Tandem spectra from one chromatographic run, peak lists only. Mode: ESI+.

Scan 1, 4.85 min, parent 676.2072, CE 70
MAIN PEAKS: 482.118, 483.127, 497.142, 498.150 | OTHER PEAKS: 453.079, 456.101, 467.095, 468.103, 469.111, 470.119, 471.127, 481.111, 495.128, 496.134

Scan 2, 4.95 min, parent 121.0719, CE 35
MAIN PEAKS: 61.040

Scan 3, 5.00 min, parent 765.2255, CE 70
MAIN PEAKS: 483.126, 497.142, 498.149 | OTHER PEAKS: 453.080, 454.088, 455.095, 456.105, 467.093, 468.101, 469.107, 471.128, 481.111, 482.117, 495.128, 496.134, 497.068, 497.217, 540.275

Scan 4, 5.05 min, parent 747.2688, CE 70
MAIN PEAKS: 482.119, 483.126, 497.142, 498.150 | OTHER PEAKS: 467.094, 468.102, 469.112, 470.121, 471.126, 481.108, 495.128, 496.137, 497.067

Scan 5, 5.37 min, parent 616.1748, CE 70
MAIN PEAKS: 481.111, 482.118, 483.126, 497.142 | OTHER PEAKS: 212.095, 453.080, 454.086, 455.094, 456.103, 466.085, 467.095, 468.103, 469.110, 470.117, 471.126, 480.103, 495.126, 496.134, 498.150

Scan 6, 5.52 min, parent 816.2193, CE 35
MAIN PEAKS: 557.163, 616.176 | OTHER PEAKS: 61.907

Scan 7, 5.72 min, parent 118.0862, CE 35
MAIN PEAKS: 72.081 | OTHER PEAKS: 118.086

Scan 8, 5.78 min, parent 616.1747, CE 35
MAIN PEAKS: 557.163, 616.176 | OTHER PEAKS: 61.906, 498.149

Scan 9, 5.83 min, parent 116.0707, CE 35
MAIN PEAKS: 70.066, 116.071

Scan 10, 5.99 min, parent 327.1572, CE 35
MAIN PEAKS: 212.095

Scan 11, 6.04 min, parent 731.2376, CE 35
MAIN PEAKS: 557.163, 616.176 | OTHER PEAKS: 61.907

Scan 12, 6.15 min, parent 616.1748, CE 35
MAIN PEAKS: 557.163, 616.176 | OTHER PEAKS: 61.907, 498.150

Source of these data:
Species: Mus musculus
Acquired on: Thermo Q Exactive Orbitrap
This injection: genotype: wild type dam; treatment: 13C-glucose infusion of dam for 3 hours; material: maternal serum; health: normal pregnancy (euglycemic); time: embryonic day 10; chromatography: HILIC; SeQuant ZIC-HILIC (150 x 2.1mm,5um)
Data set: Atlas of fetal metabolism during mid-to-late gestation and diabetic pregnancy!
